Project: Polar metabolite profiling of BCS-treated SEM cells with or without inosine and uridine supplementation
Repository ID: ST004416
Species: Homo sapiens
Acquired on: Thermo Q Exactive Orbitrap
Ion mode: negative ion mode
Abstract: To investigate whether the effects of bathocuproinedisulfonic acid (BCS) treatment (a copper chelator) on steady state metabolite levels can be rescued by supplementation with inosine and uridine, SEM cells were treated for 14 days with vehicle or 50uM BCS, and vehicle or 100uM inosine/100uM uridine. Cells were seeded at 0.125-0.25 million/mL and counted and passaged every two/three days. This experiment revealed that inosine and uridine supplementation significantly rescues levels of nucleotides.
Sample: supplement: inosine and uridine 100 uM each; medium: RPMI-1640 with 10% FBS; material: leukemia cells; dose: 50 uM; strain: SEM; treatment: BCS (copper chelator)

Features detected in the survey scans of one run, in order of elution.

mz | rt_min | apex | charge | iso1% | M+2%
229.145 | 2.68 | 2.6e5 | - | - | -
179.057 | 2.68 | 2.2e5 | - | - | -
310.003 | 2.68 | 2.0e5 | - | - | -
75.009 | 2.68 | 2.0e5 | - | - | -
153.032 | 2.68 | 1.9e5 | - | - | -
379.053 | 2.68 | 1.8e5 | - | - | -
225.929 | 2.68 | 1.3e5 | - | - | -
734.009 | 2.70 | 3.1e5 | - | - | -
776.562 | 2.70 | 1.3e5 | - | - | -
129.021 | 2.72 | 4.3e5 | - | - | -
181.993 | 2.72 | 4.1e5 | - | - | -
91.022 | 2.72 | 3.9e5 | - | - | -
161.991 | 2.72 | 3.4e5 | - | - | -
277.943 | 2.72 | 2.5e5 | - | - | -
161.010 | 2.72 | 2.3e5 | - | - | -
723.519 | 2.72 | 2.1e5 | - | - | -
154.005 | 2.72 | 2.0e5 | - | - | -
157.052 | 2.72 | 1.7e5 | - | - | -
271.228 | 2.72 | 1.5e5 | - | - | -
245.971 | 2.72 | 1.2e5 | - | - | -
366.970 | 2.74 | 1.0e6 | - | - | -
322.980 | 2.74 | 1.7e5 | - | - | -
121.031 | 2.76 | 1.6e6 | - | - | -
147.021 | 2.76 | 5.4e5 | - | - | -
446.971 | 2.76 | 5.2e5 | - | - | -
150.991 | 2.76 | 4.4e5 | - | - | -
201.114 | 2.76 | 1.6e5 | - | - | -
214.986 | 2.76 | 1.4e5 | - | - | -
185.156 | 2.76 | 1.2e5 | - | - | -
333.091 | 2.78 | 4.3e5 | - | - | -
153.989 | 2.78 | 1.8e5 | - | - | -
413.942 | 2.78 | 1.7e5 | - | - | -
892.575 | 2.78 | 1.6e5 | - | - | -
262.988 | 2.78 | 1.5e5 | - | - | -
88.988 | 2.80 | 1.7e5 | - | - | -
88.004 | 2.80 | 1.5e5 | - | - | -
219.176 | 2.80 | 1.3e5 | - | - | -
353.049 | 2.82 | 7.9e5 | 1 | 27 | -
99.009 | 2.82 | 3.3e5 | - | - | -
289.102 | 2.82 | 1.9e5 | - | - | -
84.009 | 2.82 | 1.8e5 | - | - | -
96.960 | 2.82 | 1.2e5 | - | - | -
83.014 | 2.84 | 9.9e5 | - | - | -
462.900 | 2.84 | 1.5e5 | - | - | -
111.010 | 2.86 | 3.3e5 | - | - | -
139.024 | 2.86 | 1.6e5 | - | - | -
149.999 | 2.88 | 5.5e5 | - | - | -
117.021 | 2.88 | 3.8e5 | - | - | -
856.884 | 2.88 | 3.4e5 | - | - | -
461.908 | 2.88 | 3.1e5 | - | - | -
448.919 | 2.88 | 3.1e5 | - | - | -
106.996 | 2.89 | 3.5e5 | - | - | -
427.166 | 2.89 | 2.8e5 | - | - | -
183.013 | 2.89 | 2.3e5 | - | - | -
153.989 | 2.91 | 4.5e5 | - | - | -
260.923 | 2.91 | 3.4e5 | - | - | -
122.008 | 2.91 | 2.4e5 | - | - | -
274.985 | 2.93 | 8.7e5 | - | - | -
170.011 | 2.93 | 5.6e5 | - | - | -
200.957 | 2.93 | 5.5e5 | - | - | -
151.965 | 2.93 | 5.0e5 | - | - | -
367.972 | 2.93 | 4.6e5 | - | - | -
106.737 | 2.93 | 3.5e5 | - | - | -
108.977 | 2.93 | 3.4e5 | - | - | -
95.980 | 2.93 | 3.3e5 | - | - | -
364.986 | 2.95 | 7.7e5 | - | - | -
190.971 | 2.95 | 4.2e5 | - | - | -
340.953 | 2.97 | 9.1e5 | - | - | -
212.966 | 2.97 | 7.0e5 | - | - | -
184.980 | 2.97 | 4.6e5 | - | - | -
76.970 | 2.97 | 4.3e5 | - | - | -
125.999 | 2.97 | 3.7e5 | - | - | -
293.968 | 3.01 | 1.6e6 | - | - | -
430.927 | 3.01 | 1.4e6 | - | - | -
820.970 | 3.03 | 6.8e5 | - | - | -
150.987 | 3.03 | 6.3e5 | - | - | -
170.959 | 3.07 | 1.6e6 | - | - | -
152.986 | 3.07 | 1.5e6 | - | - | -
294.960 | 3.07 | 1.3e6 | - | - | -
87.996 | 3.07 | 1.2e6 | - | - | -
381.970 | 3.07 | 1.2e6 | - | - | -
185.961 | 3.09 | 1.2e6 | - | - | -
261.958 | 3.09 | 1.1e6 | - | - | -
136.995 | 3.09 | 8.3e5 | - | - | -
721.159 | 3.09 | 8.0e5 | - | - | -
395.007 | 3.11 | 1.4e6 | - | - | -
218.104 | 3.12 | 1.3e6 | - | - | -
109.985 | 3.12 | 1.2e6 | - | - | -
155.964 | 3.12 | 8.9e5 | - | - | -
152.984 | 3.14 | 1.3e6 | - | - | -
194.012 | 3.14 | 1.0e6 | - | - | -
128.965 | 3.22 | 1.5e6 | - | - | -
198.015 | 3.22 | 8.2e5 | - | - | -
205.991 | 3.22 | 7.2e5 | - | - | -
114.970 | 3.24 | 1.4e6 | - | - | -
92.014 | 3.24 | 1.0e6 | - | - | -
138.944 | 3.28 | 1.5e6 | - | - | -
76.748 | 3.28 | 8.3e5 | - | - | -
273.984 | 3.32 | 1.3e6 | - | - | -
176.985 | 3.32 | 1.2e6 | - | - | -
178.988 | 3.34 | 1.2e6 | - | - | -
215.988 | 3.35 | 1.5e6 | - | - | -
170.992 | 3.37 | 1.4e6 | - | - | -
242.013 | 3.37 | 1.1e6 | - | - | -
198.015 | 3.43 | 1.4e6 | - | - | -
305.978 | 3.43 | 1.4e6 | - | - | -
171.997 | 3.45 | 1.2e6 | - | - | -
84.975 | 3.45 | 9.4e5 | - | - | -
194.012 | 3.47 | 1.4e6 | - | - | -
151.995 | 3.51 | 1.6e6 | - | - | -
205.983 | 3.55 | 1.5e6 | - | - | -
170.993 | 3.60 | 1.4e6 | - | - | -
94.981 | 3.62 | 1.2e6 | - | - | -
259.095 | 3.64 | 1.2e6 | - | - | -
80.980 | 3.68 | 1.0e6 | - | - | -
174.015 | 3.81 | 1.4e6 | - | - | -
139.031 | 3.83 | 1.5e6 | - | - | -
286.971 | 3.91 | 1.5e6 | - | - | -
98.992 | 3.91 | 1.4e6 | - | - | -
151.995 | 3.93 | 1.3e6 | - | - | -
198.987 | 4.01 | 1.4e6 | - | - | -
307.128 | 4.08 | 1.5e6 | - | - | -
173.027 | 4.08 | 1.4e6 | - | - | -
200.984 | 4.39 | 1.5e6 | - | - | -
88.218 | 4.43 | 1.5e6 | - | - | -
379.007 | 4.45 | 1.5e6 | - | - | -
428.933 | 4.47 | 1.4e6 | - | - | -
78.906 | 4.60 | 1.6e6 | - | - | -
126.969 | 4.66 | 1.2e6 | - | - | -
109.984 | 4.68 | 1.5e6 | - | - | -
139.031 | 4.68 | 1.4e6 | - | - | -
76.748 | 4.70 | 1.5e6 | - | - | -
178.988 | 4.74 | 1.5e6 | - | - | -
813.925 | 4.74 | 1.4e6 | - | - | -
126.987 | 4.75 | 1.5e6 | - | - | -
172.020 | 4.77 | 1.2e6 | - | - | -
197.007 | 4.79 | 1.4e6 | - | - | -
137.106 | 4.85 | 1.4e6 | - | - | -
307.129 | 4.87 | 9.0e5 | - | - | -
94.981 | 4.89 | 1.4e6 | - | - | -
410.959 | 4.89 | 1.3e6 | - | - | -
306.843 | 4.89 | 7.4e5 | - | - | -
218.991 | 4.91 | 1.1e6 | - | - | -
427.940 | 4.93 | 1.6e6 | - | - | -
194.012 | 4.93 | 9.7e5 | - | - | -
243.985 | 4.95 | 9.4e5 | - | - | -
325.185 | 4.98 | 1.2e6 | - | - | -
126.987 | 4.98 | 9.1e5 | - | - | -
228.951 | 5.00 | 8.0e5 | - | - | -
721.159 | 5.00 | 7.0e5 | - | - | -
272.002 | 5.02 | 1.0e6 | - | - | -
217.983 | 5.02 | 9.6e5 | - | - | -
229.999 | 5.02 | 9.4e5 | - | - | -
243.990 | 5.04 | 7.8e5 | - | - | -
178.993 | 5.04 | 7.6e5 | - | - | -
147.016 | 5.08 | 6.0e5 | - | - | -
156.002 | 5.12 | 6.2e5 | - | - | -
88.218 | 5.12 | 5.1e5 | - | - | -
88.107 | 5.14 | 1.6e6 | - | - | -
153.990 | 5.14 | 1.5e6 | - | - | -
154.996 | 5.14 | 1.1e6 | - | - | -
273.968 | 5.14 | 7.2e5 | - | - | -
154.996 | 5.18 | 9.2e5 | - | - | -
99.009 | 5.22 | 8.7e5 | - | - | -
108.004 | 5.22 | 7.0e5 | - | - | -
258.008 | 5.23 | 1.3e6 | - | - | -
426.953 | 5.23 | 9.0e5 | - | - | -
138.969 | 5.23 | 7.7e5 | - | - | -
258.028 | 5.23 | 7.3e5 | - | - | -
428.932 | 5.25 | 1.2e6 | - | - | -
155.977 | 5.25 | 1.1e6 | - | - | -
243.985 | 5.25 | 8.4e5 | - | - | -
151.995 | 5.25 | 6.1e5 | - | - | -
395.029 | 5.27 | 8.0e5 | - | - | -
822.913 | 5.27 | 6.1e5 | - | - | -
188.985 | 5.27 | 5.3e5 | - | - | -
258.990 | 5.29 | 7.5e5 | - | - | -
372.957 | 5.29 | 6.8e5 | - | - | -
152.986 | 5.31 | 1.4e6 | - | - | -
593.982 | 5.31 | 1.4e6 | - | - | -
395.989 | 5.33 | 1.0e6 | - | - | -
88.107 | 5.33 | 9.9e5 | - | - | -
154.998 | 5.33 | 9.8e5 | - | - | -
307.000 | 5.33 | 9.3e5 | - | - | -
137.106 | 5.33 | 5.3e5 | - | - | -
395.022 | 5.35 | 1.4e6 | - | - | -
258.024 | 5.35 | 7.4e5 | - | - | -
395.045 | 5.35 | 7.0e5 | - | - | -
106.997 | 5.37 | 1.5e6 | - | - | -
206.990 | 5.37 | 5.6e5 | - | - | -
159.031 | 5.39 | 7.2e5 | - | - | -
197.481 | 5.39 | 6.6e5 | - | - | -
258.999 | 5.39 | 6.6e5 | - | - | -
261.990 | 5.39 | 6.0e5 | - | - | -
153.990 | 5.41 | 1.1e6 | - | - | -
139.024 | 5.41 | 5.9e5 | - | - | -
141.021 | 5.43 | 1.4e6 | - | - | -
595.981 | 5.43 | 1.2e6 | - | - | -
272.002 | 5.43 | 7.3e5 | - | - | -
394.877 | 5.43 | 6.7e5 | - | - | -
243.985 | 5.43 | 5.1e5 | - | - | -
155.990 | 5.43 | 4.5e5 | - | - | -
228.009 | 5.43 | 4.1e5 | - | - | -
377.053 | 5.45 | 8.6e5 | - | - | -
379.978 | 5.45 | 6.0e5 | - | - | -
199.992 | 5.45 | 3.8e5 | - | - | -
89.026 | 5.52 | 5.1e5 | - | - | -
106.997 | 5.54 | 1.1e6 | - | - | -
245.971 | 5.54 | 1.1e6 | - | - | -
641.945 | 5.54 | 6.4e5 | - | - | -
261.989 | 5.54 | 5.5e5 | - | - | -
88.218 | 5.54 | 4.7e5 | - | - | -
262.983 | 5.56 | 5.6e5 | - | - | -
395.941 | 5.58 | 9.3e5 | - | - | -
197.738 | 5.58 | 3.4e5 | - | - | -
392.036 | 5.60 | 1.4e6 | - | - | -
612.991 | 5.60 | 5.0e5 | - | - | -
263.041 | 5.60 | 4.9e5 | - | - | -
378.969 | 5.60 | 4.9e5 | - | - | -
112.014 | 5.60 | 4.2e5 | - | - | -
191.040 | 5.62 | 4.6e5 | - | - | -
208.986 | 5.62 | 4.1e5 | - | - | -
395.181 | 5.64 | 1.1e6 | - | - | -
83.014 | 5.66 | 1.4e6 | - | - | -
258.007 | 5.68 | 5.7e5 | - | - | -
347.026 | 5.70 | 1.3e6 | - | - | -
707.143 | 5.70 | 6.9e5 | - | - | -
153.990 | 5.70 | 6.6e5 | - | - | -
407.027 | 5.70 | 6.3e5 | - | - | -
139.024 | 5.70 | 5.1e5 | - | - | -
815.923 | 5.70 | 3.9e5 | - | - | -
88.988 | 5.70 | 3.5e5 | - | - | -
205.974 | 5.70 | 3.5e5 | - | - | -
394.751 | 5.72 | 1.5e6 | - | - | -
394.915 | 5.72 | 1.2e6 | - | - | -
408.047 | 5.72 | 1.2e6 | - | - | -
395.022 | 5.72 | 1.1e6 | - | - | -
226.997 | 5.72 | 8.5e5 | - | - | -
373.022 | 5.72 | 7.0e5 | - | - | -
427.054 | 5.72 | 6.2e5 | - | - | -
151.995 | 5.72 | 3.8e5 | - | - | -
281.051 | 5.72 | 3.6e5 | - | - | -
759.972 | 5.74 | 4.9e5 | - | - | -
142.016 | 5.74 | 4.7e5 | - | - | -
113.993 | 5.74 | 3.3e5 | - | - | -
71.014 | 5.76 | 9.0e5 | - | - | -
399.959 | 5.76 | 4.3e5 | - | - | -
154.994 | 5.77 | 2.4e5 | - | - | -
834.904 | 5.81 | 5.2e5 | - | - | -
169.989 | 5.81 | 3.4e5 | - | - | -
394.764 | 5.83 | 9.6e5 | - | - | -
417.951 | 5.83 | 3.0e5 | - | - | -
293.176 | 5.83 | 2.7e5 | - | - | -
122.087 | 5.85 | 7.6e5 | - | - | -
394.885 | 5.85 | 5.0e5 | - | - | -
100.012 | 5.85 | 3.2e5 | - | - | -
758.969 | 5.87 | 1.4e6 | - | - | -
814.921 | 5.87 | 9.5e5 | - | - | -
306.971 | 5.87 | 7.2e5 | - | - | -
165.041 | 5.87 | 5.5e5 | - | - | -
427.054 | 5.87 | 4.1e5 | - | - | -
307.048 | 5.87 | 4.1e5 | - | - | -
393.037 | 5.87 | 3.5e5 | - | - | -
110.026 | 5.87 | 3.0e5 | - | - | -
297.153 | 5.87 | 2.4e5 | - | - | -
584.977 | 5.89 | 9.8e5 | - | - | -
116.073 | 5.89 | 7.9e5 | - | - | -
106.997 | 5.89 | 5.9e5 | - | - | -
276.016 | 5.89 | 3.4e5 | - | - | -
169.009 | 5.89 | 2.5e5 | - | - | -
225.998 | 5.89 | 2.5e5 | - | - | -
117.021 | 5.91 | 3.4e5 | - | - | -
396.177 | 5.91 | 2.7e5 | - | - | -
137.106 | 5.91 | 2.4e5 | - | - | -
87.883 | 5.93 | 1.2e6 | - | - | -
226.009 | 5.93 | 2.9e5 | - | - | -
835.909 | 5.95 | 2.8e5 | - | - | -
395.037 | 5.95 | 2.4e5 | - | - | -
151.995 | 5.95 | 1.8e5 | - | - | -
120.071 | 5.97 | 5.0e5 | - | - | -
232.986 | 5.99 | 2.4e5 | - | - | -
735.174 | 6.01 | 2.1e5 | - | - | -
88.107 | 6.03 | 5.6e5 | - | - | -
226.018 | 6.03 | 3.4e5 | - | - | -
245.015 | 6.03 | 2.9e5 | - | - | -
760.970 | 6.03 | 2.9e5 | - | - | -
152.037 | 6.03 | 2.1e5 | - | - | -
201.026 | 6.04 | 3.3e5 | - | - | -
258.092 | 6.04 | 3.3e5 | - | - | -
395.030 | 6.04 | 3.1e5 | - | - | -
201.022 | 6.04 | 2.8e5 | - | - | -
201.002 | 6.04 | 2.7e5 | - | - | -
148.995 | 6.04 | 2.2e5 | - | - | -
111.996 | 6.04 | 1.9e5 | - | - | -
490.953 | 6.06 | 2.8e5 | - | - | -
665.021 | 6.06 | 2.7e5 | - | - | -
219.015 | 6.06 | 2.1e5 | - | - | -
399.960 | 6.06 | 1.8e5 | - | - | -
173.027 | 6.08 | 3.2e5 | - | - | -
381.048 | 6.08 | 2.5e5 | - | - | -
123.988 | 6.08 | 2.3e5 | - | - | -
159.012 | 6.10 | 7.3e5 | - | - | -
394.915 | 6.10 | 7.0e5 | - | - | -
366.986 | 6.10 | 6.0e5 | - | - | -
207.052 | 6.10 | 5.4e5 | - | - | -
274.025 | 6.10 | 4.8e5 | - | - | -
395.022 | 6.10 | 4.7e5 | - | - | -
124.995 | 6.10 | 4.0e5 | - | - | -
94.996 | 6.10 | 3.3e5 | - | - | -
88.107 | 6.10 | 3.0e5 | - | - | -
101.061 | 6.10 | 2.2e5 | - | - | -
273.025 | 6.10 | 2.1e5 | - | - | -
187.098 | 6.12 | 8.1e5 | - | - | -
382.966 | 6.12 | 6.5e5 | - | - | -
247.027 | 6.12 | 6.2e5 | - | - | -
172.027 | 6.12 | 5.3e5 | - | - | -
364.041 | 6.12 | 2.9e5 | - | - | -
699.011 | 6.12 | 2.7e5 | - | - | -
431.063 | 6.12 | 2.5e5 | - | - | -
302.052 | 6.12 | 1.7e5 | - | - | -
96.009 | 6.12 | 1.4e5 | - | - | -
287.041 | 6.14 | 7.2e5 | - | - | -
593.959 | 6.14 | 1.8e5 | - | - | -
121.001 | 6.16 | 2.4e5 | - | - | -
347.043 | 6.16 | 2.0e5 | - | - | -
427.940 | 6.16 | 1.6e5 | - | - | -
319.067 | 6.16 | 1.5e5 | - | - | -
124.989 | 6.16 | 1.5e5 | - | - | -
119.036 | 6.18 | 1.2e6 | - | - | -
174.013 | 6.18 | 8.2e5 | - | - | -
347.026 | 6.18 | 3.4e5 | - | - | -
389.053 | 6.18 | 3.0e5 | - | - | -
116.037 | 6.18 | 2.6e5 | - | - | -
126.021 | 6.18 | 2.4e5 | - | - | -
201.982 | 6.18 | 1.8e5 | - | - | -
366.997 | 6.18 | 1.6e5 | - | - | -
365.036 | 6.20 | 6.1e5 | - | - | -
333.046 | 6.20 | 5.9e5 | - | - | -
465.069 | 6.20 | 4.8e5 | - | - | -
133.016 | 6.20 | 3.6e5 | - | - | -
518.963 | 6.20 | 2.3e5 | - | - | -
351.960 | 6.20 | 2.0e5 | - | - | -
377.072 | 6.20 | 2.0e5 | - | - | -
433.044 | 6.20 | 1.9e5 | - | - | -
185.010 | 6.20 | 1.2e5 | - | - | -
254.016 | 6.22 | 1.1e6 | - | - | -
503.048 | 6.22 | 4.8e5 | - | - | -
113.026 | 6.22 | 4.5e5 | - | - | -
203.038 | 6.22 | 3.9e5 | - | - | -
203.057 | 6.22 | 2.7e5 | - | - | -
335.062 | 6.22 | 2.3e5 | - | - | -
191.029 | 6.22 | 2.1e5 | - | - | -
502.052 | 6.22 | 2.1e5 | - | - | -
379.007 | 6.22 | 1.6e5 | - | - | -
231.051 | 6.24 | 8.5e5 | 1 | 12 | 30
291.035 | 6.24 | 5.1e5 | - | - | -
293.051 | 6.24 | 4.2e5 | - | - | -
319.048 | 6.24 | 4.2e5 | - | - | -
288.975 | 6.24 | 3.5e5 | - | - | -
275.997 | 6.24 | 3.5e5 | - | - | -
187.026 | 6.24 | 3.5e5 | - | - | -
315.036 | 6.24 | 3.2e5 | - | - | -
272.002 | 6.24 | 2.5e5 | - | - | -
608.976 | 6.24 | 2.4e5 | - | - | -
143.036 | 6.24 | 2.1e5 | - | - | -
463.079 | 6.24 | 1.9e5 | - | - | -
291.974 | 6.24 | 1.9e5 | - | - | -
169.989 | 6.24 | 1.4e5 | - | - | -
189.022 | 6.26 | 1.4e6 | - | - | -
265.056 | 6.26 | 1.2e6 | 1 | 17 | -
274.000 | 6.26 | 8.5e5 | - | - | -
152.997 | 6.26 | 6.9e5 | - | - | -
71.014 | 6.26 | 6.9e5 | - | - | -
189.041 | 6.26 | 5.7e5 | - | - | -
188.026 | 6.26 | 4.0e5 | - | - | -
236.005 | 6.26 | 3.5e5 | - | - | -
447.059 | 6.26 | 3.5e5 | - | - | -
321.001 | 6.26 | 3.0e5 | - | - | -
203.021 | 6.26 | 2.5e5 | - | - | -
278.013 | 6.26 | 2.2e5 | - | - | -
493.064 | 6.26 | 2.1e5 | - | - | -
175.014 | 6.26 | 1.8e5 | - | - | -
784.153 | 6.26 | 1.6e5 | - | - | -
284.268 | 6.26 | 1.6e5 | - | - | -
335.016 | 6.26 | 1.4e5 | - | - | -
118.016 | 6.26 | 1.4e5 | - | - | -
345.083 | 6.26 | 1.3e5 | - | - | -
190.951 | 6.26 | 1.3e5 | - | - | -
87.009 | 6.28 | 1.4e6 | - | - | -
115.005 | 6.28 | 1.3e6 | - | - | -
422.062 | 6.28 | 5.5e5 | - | - | -
406.992 | 6.28 | 5.1e5 | 1 | 34 | -
169.015 | 6.28 | 4.7e5 | - | - | -
151.062 | 6.28 | 4.4e5 | - | - | -
333.018 | 6.28 | 2.9e5 | - | - | -
394.922 | 6.28 | 2.9e5 | - | - | -
425.003 | 6.28 | 2.6e5 | - | - | -
230.010 | 6.28 | 2.4e5 | - | - | -
151.027 | 6.28 | 2.3e5 | - | - | -
437.074 | 6.28 | 2.3e5 | - | - | -
